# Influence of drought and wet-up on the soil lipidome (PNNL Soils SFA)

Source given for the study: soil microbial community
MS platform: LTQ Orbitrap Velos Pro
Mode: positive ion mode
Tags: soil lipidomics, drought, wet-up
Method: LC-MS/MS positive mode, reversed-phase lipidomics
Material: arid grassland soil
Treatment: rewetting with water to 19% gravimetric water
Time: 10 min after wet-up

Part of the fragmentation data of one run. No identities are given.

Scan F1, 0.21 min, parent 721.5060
496.7512:16 581.3694:35 619.4661:22 623.5696:13 653.4528:58 660.7029:16 665.3016:37 676.8275:33 677.9711:23 685.4979:14 697.8545:20 703.5087:100 704.4576:19 705.5311:44

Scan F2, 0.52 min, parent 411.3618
121.0666:8 163.1149:7 191.0397:8 271.1466:13 275.1573:16 285.2377:7 299.2122:7 327.2495:11 341.2535:12 351.2481:9 369.2175:7 375.2132:7 393.2633:100 394.2803:14

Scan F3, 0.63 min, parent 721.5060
581.3489:33 619.3301:23 632.9109:11 637.4634:18 653.2723:88 658.9897:14 661.2023:19 665.4714:31 676.7401:33 690.1284:13 694.6182:18 703.3992:100 704.3857:23 705.5262:31

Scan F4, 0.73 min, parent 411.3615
121.0900:9 177.1687:5 275.2565:16 285.1759:6 287.1781:6 299.1982:6 327.2788:8 341.3206:7 351.1409:12 353.1428:6 369.2455:6 375.3507:5 393.2786:100 394.3167:10

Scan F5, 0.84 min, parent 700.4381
383.2154:11 411.2519:23 474.3033:11 530.4917:10 544.3917:11 558.3698:68 586.4490:26 587.3943:30 654.4888:17 655.4906:30 672.4849:100 673.6024:10 682.4859:78 683.4692:35

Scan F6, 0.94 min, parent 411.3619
121.0570:7 191.1535:6 271.1121:11 275.2604:14 299.1250:6 313.2184:9 327.1909:13 341.2806:7 351.0657:9 366.7933:6 375.2324:5 383.3365:7 393.2747:100 394.1836:13

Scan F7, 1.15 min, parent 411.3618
121.0405:9 191.1606:7 271.1826:11 275.2946:15 287.2310:9 299.1461:8 309.2192:6 313.2635:15 327.2901:13 351.0560:6 365.3019:7 383.3762:6 393.3050:100 394.3249:15

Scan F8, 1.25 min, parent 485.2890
133.0007:100 147.0581:13 151.0618:8 169.0791:23 333.0814:26 335.1865:18 351.1612:52 403.0562:7 425.2444:6 440.7327:10 441.6568:7 458.7418:7 467.2769:50 468.3808:9

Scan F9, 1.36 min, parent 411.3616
121.0670:8 271.1918:8 275.2268:12 285.2400:7 287.1044:6 289.2520:6 299.2638:6 313.2531:10 327.3390:12 341.1715:6 351.1229:9 383.3423:7 393.3156:100 394.3256:14

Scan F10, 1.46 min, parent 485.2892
133.0052:100 146.9745:16 169.0076:23 187.1546:8 279.0589:7 291.1488:7 333.1857:24 335.1901:17 351.1591:66 359.2619:15 403.1035:11 425.9436:7 458.8274:9 467.3579:55

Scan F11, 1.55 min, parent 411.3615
121.0549:9 163.1271:7 191.1144:7 269.1148:8 271.1579:8 275.2204:13 285.2332:8 287.2307:7 313.2425:8 327.1995:12 341.2424:7 351.0749:8 393.2691:100 394.2387:13

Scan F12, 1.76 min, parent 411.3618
121.0511:8 163.1760:5 191.1469:5 271.1736:12 275.3161:18 289.3339:8 313.2980:10 327.1959:11 341.2521:8 351.1273:8 353.2428:6 383.1752:12 393.2706:100 394.1701:14

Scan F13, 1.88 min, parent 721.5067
581.3766:43 619.5540:9 652.6910:10 653.3456:50 654.1608:15 661.3986:11 665.3394:28 676.9301:42 678.1309:16 693.6100:16 694.4136:11 703.3373:100 704.2941:33 705.5056:91

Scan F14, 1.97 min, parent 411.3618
121.0424:8 134.9974:6 149.0589:7 163.1773:7 191.1367:7 275.2804:21 285.1258:6 289.2925:8 313.2491:7 327.2454:9 351.2469:7 383.3771:6 393.2940:100 394.3192:16

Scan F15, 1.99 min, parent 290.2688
122.0816:14 190.1517:8 208.2132:10 232.0022:10 235.1608:17 242.2532:54 245.2624:12 248.0792:11 254.1606:9 262.1889:9 263.0967:9 272.1370:71 273.0648:100 280.9583:9

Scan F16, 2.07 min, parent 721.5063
511.5187:16 558.2482:24 581.3809:54 619.3967:23 637.5341:16 653.4341:74 665.4258:30 676.8581:30 677.6035:16 678.4573:15 694.6712:14 703.4415:100 704.4849:39 705.5643:60

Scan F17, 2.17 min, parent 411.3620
121.0195:6 271.0935:7 275.1744:13 313.1914:6 315.3367:4 327.1827:7 341.2261:4 351.3112:5 353.2993:6 365.1859:6 375.1725:6 383.1458:4 393.2396:100 394.1849:22

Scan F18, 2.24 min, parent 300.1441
172.1068:4 218.0716:3 240.2137:6 241.0602:11 244.1020:4 254.2106:15 255.0851:5 256.0870:7 258.1547:11 264.1245:4 268.9760:4 272.0183:8 282.0654:100 283.1148:47

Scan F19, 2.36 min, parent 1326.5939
327.0062:37 345.1360:55 431.2432:78 499.1256:40 517.2487:76 585.2507:41 603.2479:83 671.1747:37 689.3303:100 775.3074:81 861.3700:48 947.3643:40 1033.4960:39 1291.5698:82

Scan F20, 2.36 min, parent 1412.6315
155.0699:100 173.0804:10 241.1067:11 259.1163:8 345.1502:3

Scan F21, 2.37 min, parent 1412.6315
345.0782:49 431.0378:62 499.0351:44 517.1622:96 603.2037:99 671.3269:41 689.2389:100 775.3954:64 861.3695:77 947.3395:52 1033.4835:53 1119.5365:54 1291.5685:42 1377.7139:69

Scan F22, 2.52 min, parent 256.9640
167.0512:20 180.9190:25 187.0305:12 197.1409:41 199.0665:19 209.1024:14 211.1216:28 214.9938:23 221.1507:25 224.0850:13 225.1754:18 238.1878:19 239.0752:100 240.0206:13

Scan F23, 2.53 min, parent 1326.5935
345.0825:53 517.1789:77 603.3217:95 671.2679:59 861.3487:79 1119.5068:78 1205.6680:66 1266.4991:68 1291.4312:100 1294.5156:61 1295.5759:74 1296.6060:54 1308.6345:74 1309.6971:80

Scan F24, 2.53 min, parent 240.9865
165.1124:8 169.0102:12 170.9225:11 180.9616:33 183.0482:10 192.9568:8 194.1272:12 195.1471:15 198.9911:25 208.0783:26 209.0144:34 222.1198:15 223.0741:100 224.1264:13

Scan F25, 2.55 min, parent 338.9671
180.9775:24 193.0885:17 207.0797:15 209.0497:41 223.1447:8 239.2076:7 251.1407:33 256.8996:100 265.1284:15 279.0986:30 281.0208:17 293.1642:7 307.1614:23 321.2156:35

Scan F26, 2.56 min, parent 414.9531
193.0301:19 197.0750:21 207.1363:19 209.0255:58 211.0006:23 255.0935:61 256.8922:100 267.0634:48 283.0808:46 323.1327:19 327.1047:21 341.2520:40 355.0732:26 397.2451:44

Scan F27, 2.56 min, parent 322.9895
180.9780:100 193.0829:3 209.0781:2 235.1306:3 240.9866:26 256.9639:6 258.9969:7 265.1042:3 291.1566:3 322.9906:5

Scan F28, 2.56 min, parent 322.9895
180.9157:100 191.0575:15 193.0305:37 205.0542:12 209.0368:24 223.1432:21 235.0693:35 249.0699:14 263.0649:67 265.0781:27 277.0767:18 291.0604:50 304.1472:10 305.0776:71

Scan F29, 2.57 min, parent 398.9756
181.1182:6 193.0089:18 195.1334:9 207.0814:6 209.0867:7 251.1450:19 255.0674:17 256.9877:100 267.0606:23 311.1011:14 325.0940:16 339.1367:11 367.1670:9 381.1617:13

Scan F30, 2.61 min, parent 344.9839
104.9920:100 123.0415:2 180.9782:11 197.0784:3 262.9810:78 271.1136:2

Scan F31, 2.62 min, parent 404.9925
104.9919:100 180.9780:37 240.9861:3 247.0034:17 256.9631:2 262.9807:44 322.9894:41

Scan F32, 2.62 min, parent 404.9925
246.8966:18 262.9177:86 322.9356:100 323.9312:4 330.1830:5 338.9535:4 344.9534:5 347.0767:2 373.2517:5 386.1276:2 387.1209:9

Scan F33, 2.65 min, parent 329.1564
123.0611:9 136.9632:34 138.0417:7 164.9988:5 181.0205:26 182.9951:43 195.0760:5 196.9910:41 237.0714:5 239.0301:10 246.9225:100 255.0525:100 269.1015:5 311.0803:9

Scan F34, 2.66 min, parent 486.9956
104.9919:31 123.0414:2 180.9779:7 247.0034:21 256.9648:2 262.9807:100 322.9894:51 338.9659:3 344.9841:5 404.9922:9

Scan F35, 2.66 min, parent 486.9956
262.9973:2 281.1180:2 339.1202:2 343.1469:2 344.9495:59 357.1508:2 399.1850:6 404.9700:100 413.2062:4 426.2164:3 427.1273:8 455.1893:5 468.2663:4 469.1647:13

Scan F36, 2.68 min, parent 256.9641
113.1025:16 124.0840:10 153.0155:11 155.0313:14 180.9701:15 193.0681:14 196.1204:33 197.0218:46 198.9655:44 213.1249:19 224.1439:40 225.1436:53 239.2267:100 243.0637:22

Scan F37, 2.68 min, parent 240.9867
123.0296:7 127.0907:4 140.1293:6 158.0269:4 166.0803:9 171.1857:5 181.1296:21 183.0773:6 205.1686:10 208.1119:13 209.1253:48 211.0164:10 223.1457:100 224.1974:24

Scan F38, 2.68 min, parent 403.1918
123.0414:59 137.0571:57 151.0729:12 181.0833:25 183.0626:34 195.0989:27 197.0782:94 211.0938:48 255.1201:100 256.9643:13 260.9570:78 271.1134:48 329.1567:88 385.1628:15

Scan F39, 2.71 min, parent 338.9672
179.1158:21 181.1415:45 193.1199:44 209.0554:77 223.0574:18 251.0100:87 256.9395:100 265.0738:31 279.1331:80 281.1352:45 307.1619:52 309.0436:19 320.2075:20 321.1720:72

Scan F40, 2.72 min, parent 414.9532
209.0027:40 211.0259:14 255.1393:43 256.8904:36 267.0885:31 271.1536:12 283.0817:34 327.1488:21 341.1475:33 355.1860:20 371.2551:13 383.2010:16 396.2865:12 397.2030:100

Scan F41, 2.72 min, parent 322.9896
179.0679:4 180.9781:100 191.0685:4 193.0835:5 209.0785:5 235.1303:8 240.9867:25 256.9642:9 258.9973:6 263.1255:5 265.1041:7 265.1409:5 291.1559:7 322.9915:6

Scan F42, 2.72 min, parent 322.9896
180.9440:30 193.1728:18 209.0450:23 235.0680:22 249.0918:18 263.0637:58 265.1326:29 277.2373:16 281.1428:11 287.1060:19 291.1664:66 304.1520:32 305.1208:100 306.1534:12

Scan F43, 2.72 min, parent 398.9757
193.0259:21 195.0589:15 209.0543:12 251.0630:30 255.0860:28 256.9080:100 267.0701:54 281.1642:12 311.1918:34 325.1131:33 339.0771:24 355.1046:28 367.2081:18 381.1715:63

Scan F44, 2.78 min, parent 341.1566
137.0209:41 181.0580:30 183.0106:33 193.0351:100 197.0459:25 209.0519:100 211.0750:16 223.0840:19 249.0696:25 253.1437:28 267.0804:81 281.0801:33 309.1962:29 323.1313:71

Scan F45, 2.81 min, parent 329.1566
123.0622:10 136.9909:31 138.0543:5 165.0565:6 181.0282:26 183.0009:37 194.9994:5 197.0146:36 237.0627:7 239.0898:12 255.0598:100 269.0321:6 271.0462:7 311.1295:16

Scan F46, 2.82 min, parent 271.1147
83.0711:6 123.0548:12 125.0366:7 136.9704:27 181.0954:12 183.1419:13 196.9943:100 211.0579:16 212.0938:22 213.1251:15 225.1048:8 229.1472:8 239.1169:13 253.1630:53

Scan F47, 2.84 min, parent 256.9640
139.1437:25 159.1043:12 169.0373:17 182.1639:12 184.1547:20 193.1794:18 196.1721:10 197.0825:20 211.1385:9 215.0445:18 225.0203:19 238.2619:11 239.1043:100 240.0819:19

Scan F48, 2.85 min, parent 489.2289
283.1073:18 297.0843:12 341.1319:15 357.1428:16 401.1792:22 415.1398:27 429.1390:51 447.1011:11 453.2417:19 457.1819:69 459.1958:12 470.2579:11 471.2070:100 472.2803:14

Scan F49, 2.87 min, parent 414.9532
193.0401:12 209.0107:19 210.9182:12 223.0211:12 255.0393:28 256.8767:39 267.1570:19 283.0461:17 327.1747:17 341.0302:23 355.1768:20 383.1872:14 396.2271:18 397.2037:100

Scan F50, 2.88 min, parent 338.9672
181.0266:18 207.0638:15 209.0563:34 221.1497:17 251.1053:71 256.9376:22 265.1851:28 279.0774:35 280.9449:33 293.0858:20 303.3002:17 307.1337:30 320.2104:31 321.1534:100

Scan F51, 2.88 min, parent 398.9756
192.9948:34 195.1315:14 251.0528:26 255.0590:50 256.9116:100 267.1459:41 311.1412:27 325.1955:36 339.1893:26 357.0907:15 358.1736:17 367.1396:17 380.1778:16 381.1541:90

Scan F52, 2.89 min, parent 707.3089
633.4619:6 639.4818:5 647.2107:47 649.3388:5 662.7596:5 663.4168:7 671.3874:9 675.3760:100 676.4115:55 677.4758:8 688.4092:12 689.4222:65 690.4059:12 698.6075:6

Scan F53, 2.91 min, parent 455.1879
193.0447:10 281.1106:10 323.1262:10 325.0860:11 367.1812:16 381.1535:21 383.0740:22 395.0446:34 397.1897:11 409.1195:12 419.1696:12 423.1682:15 437.2085:100 455.1902:48

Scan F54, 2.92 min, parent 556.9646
256.9644:100 274.9750:7 371.0466:4 398.9759:15 414.9536:88 473.0430:2 479.1043:3 488.0665:9 497.1151:17 515.1261:11 539.1276:4 539.3016:2

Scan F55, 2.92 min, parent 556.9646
414.9262:29 469.2981:7 483.2757:6 488.0995:13 496.1810:9 497.1636:43 499.2054:8 513.2507:11 515.1605:8 521.2467:14 525.2678:9 538.3622:40 539.2662:100 548.1287:6

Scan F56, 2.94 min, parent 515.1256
377.9728:6 383.3134:4 391.0332:56 427.2682:7 441.2902:5 445.0761:100 446.0952:6 447.0974:25 455.2769:14 457.1374:8 479.3318:12 483.2917:7 496.3002:6 497.2924:54

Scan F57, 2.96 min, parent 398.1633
233.0115:5 245.0844:12 256.9642:100 263.0954:8 271.0633:6 274.9746:7 289.0741:40 307.0845:25 325.0955:5 329.1424:8 339.1271:4 357.1366:69 375.1473:48 393.1577:13

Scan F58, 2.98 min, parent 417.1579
292.9282:13 329.1416:6 331.0478:32 339.1748:6 349.0873:65 355.1224:12 357.1128:92 358.1342:6 361.0130:28 373.1516:20 375.0435:23 381.1621:6 398.3992:13 399.1506:100

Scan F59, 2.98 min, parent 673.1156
377.9930:6 391.0005:31 445.0475:28 446.0553:5 447.0630:10 515.1258:100 533.1367:6 543.0150:7 544.0239:18 545.0311:38 553.0732:10 559.0471:12 613.0940:27 673.1124:11

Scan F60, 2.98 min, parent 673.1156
508.3641:16 515.2081:20 542.3416:12 544.9515:14 556.3676:10 560.3744:7 603.0031:19 613.1351:78 617.3422:7 627.4495:10 628.5416:9 645.4438:15 654.5496:19 655.4114:100

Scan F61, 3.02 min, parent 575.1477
459.0658:8 461.1484:7 471.1702:17 513.2119:48 514.4625:6 515.1837:58 516.2051:5 531.2469:8 533.1877:4 539.2872:10 543.2947:5 556.4941:25 557.2455:100 558.3054:6

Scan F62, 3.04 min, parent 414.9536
256.9038:7 291.0649:6 327.2305:4 329.1580:4 345.2398:7 347.1295:25 355.1321:9 357.1724:6 369.1972:5 373.1519:6 379.1967:8 396.2549:13 397.2189:100 398.2369:5

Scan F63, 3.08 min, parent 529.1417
349.1822:7 351.2440:5 404.9823:37 459.0644:61 460.1006:5 461.0817:20 469.1834:15 471.2155:5 475.2804:6 483.2904:5 493.1984:32 510.3072:14 511.2834:100 512.2429:6

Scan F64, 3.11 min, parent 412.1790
245.0847:23 263.0951:13 274.1067:14 303.0899:88 321.1007:67 339.1107:17 343.1581:17 344.1933:8 353.1419:9 371.1523:100 389.1633:69 393.2419:11 394.2436:8 407.1740:17

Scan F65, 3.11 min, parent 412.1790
343.2004:2 344.2276:3 371.1327:100 377.2057:2 389.0804:26 393.1399:6 394.1933:11 395.1919:5

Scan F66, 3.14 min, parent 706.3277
172.9890:100 258.9474:40 344.9731:48 431.0521:25 517.1757:11 638.4480:9 646.3367:12 670.4402:12 671.5670:9 674.4576:8 687.5569:36 688.4801:86 689.4274:34 697.5984:6

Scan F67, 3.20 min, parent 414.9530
256.9098:5 327.2013:4 329.1800:5 345.2619:7 347.1667:9 355.2417:5 357.1770:3 369.2337:5 373.1949:5 379.3033:11 387.2645:3 396.2394:13 397.2317:100 398.2490:4

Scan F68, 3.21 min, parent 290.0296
229.1566:9 231.1199:7 232.1896:8 234.1364:11 243.1295:9 247.1423:10 254.3055:8 255.2201:20 258.0972:9 261.1611:14 262.1645:9 271.1246:71 272.1574:88 273.1328:100

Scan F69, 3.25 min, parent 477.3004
367.2224:15 375.2399:6 393.2177:20 395.2228:6 407.2556:6 417.1861:8 419.2339:5 421.2643:9 431.2902:5 435.2627:10 441.2596:12 449.3014:10 459.2952:100 460.2415:5

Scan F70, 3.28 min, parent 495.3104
341.1703:2 393.1727:6 407.2113:3 411.2245:11 425.2438:2 435.1989:4 439.2357:4 449.2944:4 459.2672:12 467.2314:4 477.2785:100

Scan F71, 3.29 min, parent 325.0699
137.1127:3 237.0568:5 251.1630:6 265.0995:10 267.1895:16 269.2370:8 279.0999:9 283.1155:9 289.1357:12 293.1451:6 297.1144:8 306.1585:18 307.1309:100 308.0937:9

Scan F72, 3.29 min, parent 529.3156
331.1082:6 333.1018:8 349.1177:13 351.1627:7 437.2683:6 469.2188:10 475.2649:5 477.3115:8 483.2795:4 493.2452:33 495.3317:14 510.4098:5 511.2759:100 512.2690:6

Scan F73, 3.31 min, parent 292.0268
159.1816:5 163.0959:10 170.1434:21 184.0434:6 222.1202:5 239.1573:10 246.1595:5 249.1786:5 256.2085:5 257.1592:43 264.1700:5 273.1643:46 274.1790:100 275.2324:90

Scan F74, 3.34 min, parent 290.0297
175.1365:12 186.9355:6 212.1087:7 229.1543:14 236.1134:6 244.1769:9 245.0802:6 247.0069:6 255.1859:34 256.3124:9 262.2299:7 271.0731:34 272.0984:69 273.0951:100

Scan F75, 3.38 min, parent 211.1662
99.0815:4 109.1432:4 123.1138:2 127.0761:3 137.1671:4 147.1475:4 151.1315:10 153.0891:9 165.1156:5 169.1642:2 175.1924:28 193.1158:100

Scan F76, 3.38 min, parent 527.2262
153.0472:8 161.0707:4 171.0956:6 313.1481:8 331.1505:13 349.1990:50 467.2867:6 469.3123:3 481.3189:4 491.3337:11 495.3350:2 508.5303:8 509.3003:100 510.4112:5

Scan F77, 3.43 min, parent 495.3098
135.1166:14 323.2365:11 341.2456:10 343.1902:10 369.2405:12 391.2267:15 393.2418:33 407.2568:12 409.2367:10 411.2523:27 435.2517:10 459.2895:24 477.3002:87 495.3127:100

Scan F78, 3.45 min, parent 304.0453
113.0957:1 122.0809:1 183.1741:29 256.2268:1 284.0392:6 286.0606:2 304.0457:100

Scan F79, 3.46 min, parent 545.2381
153.0877:7 171.0442:6 331.1312:9 333.1386:7 349.1599:16 367.1786:14 477.1925:7 485.2574:12 493.2344:10 509.3052:18 511.2563:20 526.4452:14 527.2885:100 528.3175:9

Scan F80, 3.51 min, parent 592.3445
295.1371:11 376.2930:5 394.2216:25 448.2921:6 479.3654:8 493.3334:100 516.3782:14 521.3318:31 547.3609:16 557.3314:7 564.4018:64 573.5459:7 574.3989:51 575.3796:11

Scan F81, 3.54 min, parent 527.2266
122.9951:3 153.0457:14 160.9903:7 171.0167:11 179.0236:3 313.1306:12 331.1336:24 349.1544:58 467.2625:5 481.3267:2 491.2864:9 508.5730:9 509.2638:100 510.2972:6

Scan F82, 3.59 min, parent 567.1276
436.2971:5 453.3114:5 454.3206:36 468.3423:12 479.3159:5 499.2796:6 506.3524:6 507.2589:12 521.3319:5 531.3177:15 539.3750:9 548.3466:27 549.3365:100 550.3989:14

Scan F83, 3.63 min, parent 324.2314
221.1230:6 222.0661:15 238.0637:5 264.1685:4 266.2164:4 278.2666:7 288.2947:13 289.1650:8 292.0268:8 296.3252:4 305.1725:14 306.1458:100 307.1249:48 310.2391:4

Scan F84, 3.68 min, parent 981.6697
369.2411:4 482.3949:9 553.3820:7 595.4412:18 613.4986:4 624.4803:11 666.5057:20 709.6074:4 737.5330:79 738.5496:4 755.5359:7 850.6166:100 851.6082:5 963.6624:13

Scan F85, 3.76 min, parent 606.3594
295.1241:9 394.2182:15 408.2300:20 493.3253:39 507.2758:100 521.2966:10 530.3491:28 535.3129:28 561.3514:19 571.4136:10 578.3676:70 588.3645:34 589.3861:12 606.3641:19

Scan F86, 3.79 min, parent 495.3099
109.1009:11 133.1009:18 135.1166:24 325.1793:12 341.1741:12 343.1896:16 375.2321:11 393.2420:34 409.2368:11 411.2527:28 421.2369:11 459.2892:32 477.3006:83 495.3131:100

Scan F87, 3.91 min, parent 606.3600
295.1639:15 394.1681:18 408.2979:13 493.3259:48 507.2630:100 521.3242:14 530.2979:14 535.3131:24 547.2469:10 561.4102:18 571.4747:11 578.3951:85 588.3854:49 589.4285:13

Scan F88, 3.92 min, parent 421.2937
301.2159:7 319.2263:5 367.2627:3 385.2735:15 403.2838:100 421.2898:51

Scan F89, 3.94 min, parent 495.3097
109.1009:11 133.1010:18 135.1166:23 325.1791:11 341.1739:13 343.1903:18 375.2313:11 393.2416:41 409.2363:13 411.2522:29 421.2367:13 459.2894:35 477.3001:92 495.3123:100

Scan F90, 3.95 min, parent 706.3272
155.0704:10 240.9699:13 327.0392:17 345.1560:18 413.2303:9 431.1838:41 499.3842:6 517.2156:21 585.2704:6 603.2509:17 670.4809:6 687.5637:13 688.6172:44 689.3525:100

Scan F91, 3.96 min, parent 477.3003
351.2467:4 357.2450:7 367.2620:4 375.2654:6 391.2570:5 393.2885:16 417.2193:5 421.2597:6 431.3125:4 435.2990:6 441.2628:14 449.3734:7 459.2892:100 460.4081:4
